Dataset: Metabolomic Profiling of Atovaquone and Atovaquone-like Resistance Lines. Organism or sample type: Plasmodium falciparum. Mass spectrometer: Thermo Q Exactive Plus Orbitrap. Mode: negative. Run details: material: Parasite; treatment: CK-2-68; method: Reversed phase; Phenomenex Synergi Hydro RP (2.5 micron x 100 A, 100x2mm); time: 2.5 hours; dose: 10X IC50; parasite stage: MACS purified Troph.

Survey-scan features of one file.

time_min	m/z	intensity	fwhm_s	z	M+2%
7.01	117.929	1.1e6	39	-	-
7.01	158.925	9.1e5	10	-	-
7.02	488.877	7.2e6	26	-	-
7.02	247.093	5.0e6	16	1	1
7.02	345.070	3.1e6	13	1	3
7.02	96.959	8.8e5	3	-	-
7.05	96.979	1.3e6	5	-	-
7.05	96.960	1.2e6	3	-	-
7.08	96.961	1.4e6	2	-	-
7.09	196.950	4.0e6	25	-	-
7.10	96.961	7.4e5	10	-	-
7.11	176.936	5.8e7	25	-	-
7.11	96.976	1.5e6	11	-	-
7.11	156.991	1.4e6	22	-	-
7.11	178.940	9.9e5	22	-	-
7.11	174.947	7.6e5	10	-	-
7.13	96.969	3.9e8	22	-	-
7.13	194.946	2.4e8	25	1	-
7.13	98.974	3.1e6	22	-	-
7.13	684.831	1.1e6	25	-	-
7.17	160.935	7.5e5	2	-	-
7.18	96.979	1.2e6	5	-	-
7.19	140.977	2.3e6	38	-	-
7.19	96.979	1.1e6	3	-	-
7.20	245.043	2.9e6	13	1	2
7.20	429.058	8.2e5	7	1	-
7.22	160.935	7.2e5	2	-	-
7.24	96.960	9.5e5	3	-	-
7.29	100.933	1.2e6	44	-	-
7.29	96.960	8.0e5	3	-	-
7.32	356.999	1.7e7	8	1	2
7.33	454.976	6.7e6	8	1	3
7.33	552.953	1.6e6	6	1	5
7.34	259.022	2.9e7	8	1	2
7.34	519.052	1.4e6	6	1	4
7.39	160.935	1.3e6	13	-	-
7.40	216.928	1.6e6	11	-	-
7.40	174.947	7.6e5	12	-	-
7.41	423.092	1.2e6	6	1	-
7.41	289.213	9.2e5	9	1	-
7.43	130.944	2.1e6	47	1	-
7.43	115.921	1.6e6	48	-	-
7.45	310.202	1.0e6	4	1	-
7.46	140.986	1.0e6	13	1	4
7.46	345.276	8.8e5	4	1	-
7.47	141.017	8.0e6	8	1	1
7.47	178.973	2.7e6	10	1	-
7.47	103.040	1.8e6	4	1	-
7.47	217.003	1.6e6	11	1	-
7.47	325.115	1.6e6	8	-	-
7.47	121.029	1.0e6	19	-	-
7.47	89.024	8.5e5	5	-	-
7.47	119.035	7.5e5	8	1	-
7.48	304.115	1.7e6	5	1	-
7.48	321.231	1.3e6	3	1	32
7.48	387.010	9.9e5	6	-	-
7.48	265.169	7.5e5	4	1	32
7.50	289.033	3.4e6	7	1	2
7.50	110.976	7.2e5	10	-	-
7.50	284.155	7.2e5	4	1	62
7.51	154.928	1.6e6	10	-	-
7.51	214.113	8.7e5	8	1	67
7.52	134.895	1.2e7	5	-	-
7.52	136.892	4.2e6	5	-	-
7.52	135.895	1.4e6	5	1	35
7.53	197.808	7.3e6	5	1	48
7.53	195.811	5.9e6	5	1	-
7.53	229.012	4.9e6	5	1	2
7.53	326.989	1.3e6	5	1	2
7.53	201.802	7.5e5	5	-	-
7.54	132.946	6.3e6	11	-	-
7.54	134.943	2.2e6	11	-	-
7.54	234.802	1.0e6	5	-	-
7.54	236.799	1.0e6	5	-	-
7.54	230.801	9.3e5	4	-	-
7.54	326.065	7.5e5	5	1	34
7.60	202.095	4.9e6	24	-	-
7.60	204.092	8.4e5	24	1	-
7.61	200.098	7.1e6	24	-	-
7.65	268.983	1.3e6	7	1	2
7.66	171.006	2.3e7	7	1	1
7.66	258.157	8.1e6	15	-	-
7.66	257.164	1.6e6	15	-	-
7.66	260.154	1.4e6	14	1	-
7.66	343.020	1.1e6	5	1	3
7.66	172.010	8.0e5	7	-	-
7.66	206.983	7.2e5	8	1	37
7.67	146.046	1.4e7	5	1	1
7.69	256.160	1.2e7	15	-	-
7.69	259.160	1.1e6	14	1	-
7.74	89.024	5.2e7	10	1	1
7.74	125.001	2.1e6	8	1	37
7.74	90.028	1.8e6	10	-	-
7.79	233.078	1.9e6	6	1	1
7.80	315.058	3.2e6	5	1	1
7.81	157.025	7.4e7	5	1	1
7.81	113.036	1.1e7	5	1	-
7.81	255.002	1.1e6	5	1	2
7.82	203.067	9.7e5	6	1	-
7.87	357.071	8.9e5	5	1	-
7.88	199.038	1.9e7	5	1	1
7.88	297.015	1.0e6	5	1	-
7.88	92.928	1.0e6	29	-	-
7.88	399.083	8.3e5	4	1	-
7.94	128.035	5.1e7	5	1	1
7.94	144.030	3.5e6	6	1	-
7.94	229.012	3.4e6	15	1	1
7.94	164.012	2.5e6	5	1	33
7.94	126.020	1.2e6	6	-	-
7.95	155.002	1.1e6	22	1	-
8.03	110.985	2.6e6	7	1	-
8.03	211.001	1.1e6	8	1	-
8.04	334.033	2.2e6	8	1	2
8.05	321.231	7.7e5	21	-	-
8.07	203.083	3.1e6	6	1	-
8.09	184.002	2.6e6	10	1	1
8.12	249.055	1.8e6	6	1	5
8.16	171.027	8.6e5	30	-	-
8.17	259.022	1.2e6	16	-	-
8.19	116.972	1.0e6	28	1	34
8.29	247.093	4.4e6	6	1	1
8.29	223.020	1.1e6	18	1	-
8.29	178.973	1.1e6	22	-	-
8.40	613.161	5.5e6	7	1	7
8.40	217.083	1.3e6	8	1	-
8.41	306.077	8.2e7	8	1	4
8.42	404.053	1.3e6	11	-	-
8.43	635.142	7.3e5	9	1	3
8.45	328.058	3.4e6	12	-	-
8.54	160.061	1.0e6	7	1	-
8.59	194.095	1.9e6	18	-	-
8.59	116.972	8.2e5	16	1	36
8.60	171.027	8.8e5	18	1	-
8.61	127.001	2.1e6	19	-	-
8.66	223.020	1.5e6	17	1	1
8.67	185.043	1.9e6	18	1	1
8.67	178.973	1.2e6	18	1	-
8.76	188.018	9.9e5	10	-	-
8.80	146.966	5.8e6	7	-	-
8.80	143.991	2.8e6	10	-	-
8.80	124.984	2.3e6	6	-	-
8.80	161.914	1.2e6	9	-	-
8.90	308.125	1.2e6	9	1	-
8.92	130.051	3.2e6	7	1	-
8.92	168.991	1.8e6	16	-	-
8.96	155.010	1.5e6	7	1	-
9.04	194.095	1.4e6	28	-	-
9.09	141.017	2.3e7	54	-	-
9.09	185.043	1.9e6	29	1	1
9.10	130.944	1.7e6	33	-	-
9.15	155.002	7.7e5	52	-	-
9.16	103.040	6.8e6	33	-	-
9.16	218.140	4.4e6	50	-	-
9.16	116.929	3.8e6	30	-	-
9.16	151.061	1.4e6	100	-	-
9.16	115.921	1.4e6	33	-	-
9.16	142.020	1.1e6	52	-	-
9.16	100.934	9.6e5	30	-	-
9.16	299.006	9.3e5	30	1	-
9.20	158.119	1.4e6	30	-	-
9.24	87.009	6.9e6	11	1	1
9.24	169.012	2.3e6	11	1	-
9.24	249.055	1.8e6	8	1	6
9.39	662.603	2.2e6	8	1	-
9.40	662.102	1.8e7	10	1	4
9.40	540.053	1.3e6	10	1	3
9.51	185.043	1.4e6	67	-	-
9.51	127.001	1.4e6	66	1	-
9.51	194.095	8.0e5	28	1	34
10.19	323.029	1.8e6	7	1	2
10.24	214.182	1.3e7	38	1	-
10.30	296.185	1.4e6	37	-	-
10.35	245.114	7.9e5	10	1	2
10.43	223.020	1.2e6	65	-	-
10.46	362.051	4.4e6	6	1	1
10.48	347.040	8.6e6	6	1	1
10.54	117.056	1.3e6	6	1	-
10.55	483.185	4.4e6	5	1	3
10.56	317.058	1.4e7	5	1	4
10.56	261.038	6.1e6	5	1	2
10.56	259.023	2.3e6	5	1	-
10.56	248.033	1.5e6	5	1	-
10.56	339.040	1.4e6	5	1	4
10.57	116.929	3.4e6	75	-	-
10.57	115.921	1.9e6	37	1	3
10.57	158.025	1.4e6	5	2	-
10.58	130.944	2.0e6	35	1	3
10.61	234.976	2.9e6	14	1	39
10.61	299.006	1.9e6	15	1	2
10.62	217.003	1.5e7	14	1	1
10.62	202.988	1.6e6	12	1	1
10.62	160.936	1.1e6	59	-	-
10.62	374.993	7.2e5	8	1	-
10.86	117.019	2.1e7	6	1	1
10.86	199.023	1.2e6	7	1	-
11.02	372.142	1.3e6	7	1	2
11.09	346.056	6.3e6	7	1	1
11.13	214.182	1.3e7	40	1	1
11.13	296.185	1.1e6	32	1	-
11.13	129.056	9.0e5	7	1	-
11.15	122.025	7.2e5	6	1	-
11.44	233.103	8.6e5	42	1	-
11.57	488.237	1.4e6	8	1	3
11.63	169.048	4.4e6	33	1	1
11.63	121.030	2.2e6	10	1	-
11.63	245.034	1.5e6	35	-	-
11.63	197.080	9.0e5	29	-	-
11.72	261.073	8.8e5	7	1	-
11.76	246.171	1.2e6	25	1	-
11.76	131.035	8.4e5	6	-	-
11.76	158.119	7.3e5	40	-	-
11.84	274.961	4.5e6	13	-	-
11.84	177.040	2.5e6	12	1	-
11.84	275.089	9.6e5	7	1	-
11.85	175.059	7.2e5	6	1	-
11.86	176.033	1.1e6	13	-	-
11.89	352.077	7.8e5	9	-	-
11.90	351.080	5.1e7	10	1	2
11.91	175.036	2.6e8	11	1	-
11.91	132.030	5.2e7	12	1	-
11.91	158.009	2.7e6	12	1	-
11.91	114.020	1.1e6	11	-	-
11.91	157.025	8.6e5	7	-	-
11.94	175.013	7.2e5	7	1	-
11.97	373.062	3.9e6	16	-	-
12.02	273.004	7.6e5	12	1	-
12.03	257.039	2.1e6	13	1	-
12.08	116.929	8.6e5	31	-	-
12.09	246.171	9.6e5	14	-	-
12.09	158.119	7.9e5	47	1	-
12.10	218.140	5.0e6	47	1	1
12.15	247.057	2.8e6	7	1	1
12.21	275.022	3.1e6	6	1	2
12.21	289.018	1.4e6	6	1	-
12.21	274.025	7.6e5	6	-	-
12.22	133.014	9.5e7	8	1	1
12.22	115.004	1.4e7	8	1	1
12.22	138.056	2.8e6	7	1	-
12.22	215.017	1.8e6	9	1	2
12.30	147.030	1.3e6	7	1	-
12.31	145.051	1.3e6	8	1	-
12.41	141.017	9.1e6	47	1	-
12.41	528.268	3.1e6	8	1	4
12.41	200.166	1.2e6	17	-	-
12.41	172.098	1.2e6	35	1	-
12.44	187.061	1.3e6	9	1	-
12.57	233.103	9.6e5	9	1	-
12.60	261.073	1.1e7	6	1	1
12.63	275.089	2.0e6	7	1	1
12.64	188.057	1.9e6	7	1	-
12.65	231.062	2.0e6	7	1	2
12.65	245.078	1.6e6	7	1	2
12.70	214.181	7.5e6	54	1	-
12.70	145.087	4.4e6	13	1	-
12.70	217.003	3.6e6	37	1	-
12.70	169.048	3.2e6	49	-	-
12.70	117.056	1.1e6	16	1	-
12.70	245.034	9.5e5	32	-	-
12.77	166.996	9.5e5	5	1	-
12.78	145.014	1.3e7	6	1	1
12.78	258.207	7.4e5	22	-	-
12.79	112.986	1.2e6	13	1	-
12.80	232.046	1.4e6	4	1	-
12.80	218.067	1.3e6	6	1	-
12.84	305.069	1.0e7	6	2	-
12.85	611.145	3.9e7	7	1	7
12.85	633.127	1.3e6	11	1	3
12.85	306.067	7.7e5	6	2	-
12.90	259.130	3.7e6	7	1	-
12.93	129.019	3.0e6	7	1	1
12.93	554.124	1.0e6	7	1	9
12.96	145.051	9.7e5	8	1	-
12.98	338.067	1.9e6	6	1	5
13.03	354.062	1.4e6	6	1	4
13.06	191.093	3.2e6	9	1	1
13.06	161.082	1.1e6	12	1	-
13.07	169.048	2.7e6	29	-	-
13.07	228.197	2.7e6	13	1	-
13.07	190.055	1.5e6	6	1	4
13.07	245.034	7.9e5	30	1	-
13.11	382.101	7.9e5	6	1	-
13.20	402.011	7.4e5	7	1	-
13.24	143.071	9.5e5	13	1	-
13.25	115.004	2.9e6	5	1	1
13.25	191.020	9.3e5	21	-	-
13.25	115.921	7.8e5	97	-	-
13.27	246.062	5.1e6	7	1	1
13.32	275.018	6.2e6	10	1	2
13.32	230.176	1.1e6	19	1	-
13.33	131.071	1.4e6	10	1	-
13.37	271.119	1.0e6	5	1	-
13.39	604.070	1.9e6	6	1	-
13.39	399.010	1.1e6	7	1	3
13.42	565.048	1.5e7	7	1	4
13.42	369.000	1.6e6	7	1	-
13.43	184.986	1.3e7	6	1	2
13.43	370.979	2.4e6	5	1	-
13.43	284.911	8.9e5	5	1	-
13.46	338.989	9.6e6	8	1	2
13.46	606.075	7.6e6	7	1	4
13.46	297.134	2.6e6	7	1	-
13.46	357.156	1.6e6	7	1	-
13.48	290.968	8.1e5	6	1	-
13.49	232.046	4.7e6	5	1	1
13.50	742.069	1.0e7	7	1	6
13.55	168.991	1.0e6	7	1	-
13.55	201.077	8.8e5	7	1	-
13.55	320.978	8.5e5	7	1	-
13.56	298.070	1.1e7	6	1	1
13.57	246.062	1.8e7	7	1	1
13.57	115.040	1.3e6	8	1	-
13.57	440.133	7.9e5	5	1	-
13.59	663.087	1.1e6	5	1	5
13.60	442.017	2.4e6	6	1	2
13.60	402.995	1.4e6	6	1	2
13.67	194.927	9.0e6	5	1	9
13.67	264.943	3.8e6	6	1	4
13.67	166.975	3.3e6	6	1	-
13.67	216.909	1.1e6	7	-	-
13.68	173.082	5.1e6	15	1	1
13.69	381.073	1.1e6	7	1	2
13.70	304.079	8.1e5	7	1	-
13.72	154.966	9.2e5	6	-	-
13.76	111.082	1.0e6	13	1	-
13.76	171.066	7.9e5	8	1	-
13.79	214.181	1.1e7	11	1	1
13.79	155.071	7.7e6	10	1	1
13.79	175.098	7.6e6	8	1	1
13.83	161.082	1.3e6	8	1	-
13.85	227.090	1.0e6	14	1	-
13.85	158.119	7.6e5	42	-	-
13.86	303.084	1.6e6	6	1	-
13.89	145.087	3.2e7	10	1	1
13.89	276.988	1.2e7	6	1	2
13.89	704.019	7.8e5	5	1	5
13.90	426.023	2.8e7	8	1	2
13.90	853.053	1.1e6	6	1	7
13.93	448.004	7.8e5	9	1	-
13.95	143.035	9.7e6	6	1	1
13.95	422.088	2.3e6	6	1	4
14.03	305.045	4.8e6	7	1	4
14.15	286.239	6.4e6	9	1	1
14.18	341.039	8.4e5	7	1	-
14.19	111.082	1.2e6	8	1	-
14.19	127.077	1.0e6	28	1	-
14.24	172.098	9.0e5	13	1	-
14.34	305.045	9.7e6	8	1	5
14.34	171.066	7.4e5	8	1	-
14.35	302.052	9.2e5	6	1	-
14.36	320.062	7.8e6	6	1	2
14.37	121.030	1.7e6	8	1	-
14.39	357.156	4.1e7	6	1	2
14.39	297.134	2.0e7	6	1	1
14.39	343.140	2.6e6	6	1	3
14.39	385.187	1.6e6	6	1	-
14.43	208.134	1.3e6	9	-	-
14.43	129.056	7.2e5	8	1	-
14.48	241.106	4.3e6	10	1	-
14.48	203.110	1.2e6	15	-	-
14.49	159.103	1.6e8	9	1	1
14.49	319.213	1.1e7	6	1	1
14.49	341.195	3.5e6	6	1	1
14.49	327.199	1.9e6	5	1	-
14.49	205.105	1.3e6	9	1	9
14.50	157.087	5.6e6	13	-	-
14.53	165.019	4.1e6	7	1	1
14.54	457.245	1.3e7	7	1	3
14.55	455.229	8.3e5	6	1	-
14.56	385.187	1.5e6	7	1	-
14.57	357.156	4.8e7	7	1	2
14.57	297.134	2.1e7	7	1	1
14.57	333.111	5.0e6	8	1	32
14.57	155.072	4.0e6	9	1	-
14.57	163.061	7.9e5	6	1	-
14.59	443.229	3.4e6	5	1	3
14.61	145.087	3.6e7	9	1	1
14.61	286.239	3.5e6	9	1	-
14.61	305.197	1.5e6	9	1	-
14.61	227.090	1.3e6	8	1	-
14.65	144.067	2.1e6	8	-	-
14.68	187.098	9.4e5	17	1	-
14.68	345.276	9.0e5	9	1	-
14.70	173.082	3.6e6	8	1	1
14.70	388.271	8.1e5	17	1	-
14.72	610.114	2.1e6	6	1	8
14.73	288.182	3.9e6	12	1	1
14.73	304.553	1.0e6	10	2	-
14.80	457.245	5.5e6	6	1	2
14.80	443.229	2.5e6	6	1	3
14.80	473.239	8.3e5	5	1	-
14.80	471.224	7.5e5	6	1	-
14.81	357.156	1.7e8	7	1	3
14.81	297.134	5.9e7	6	1	1
14.81	333.111	1.2e7	7	1	32
14.81	175.097	6.5e6	9	1	1
14.81	385.187	4.3e6	7	1	2
14.81	123.618	1.5e6	6	-	-
14.81	603.262	1.4e6	5	1	10
14.81	360.130	1.3e6	7	1	-
14.82	343.140	8.2e6	7	1	1
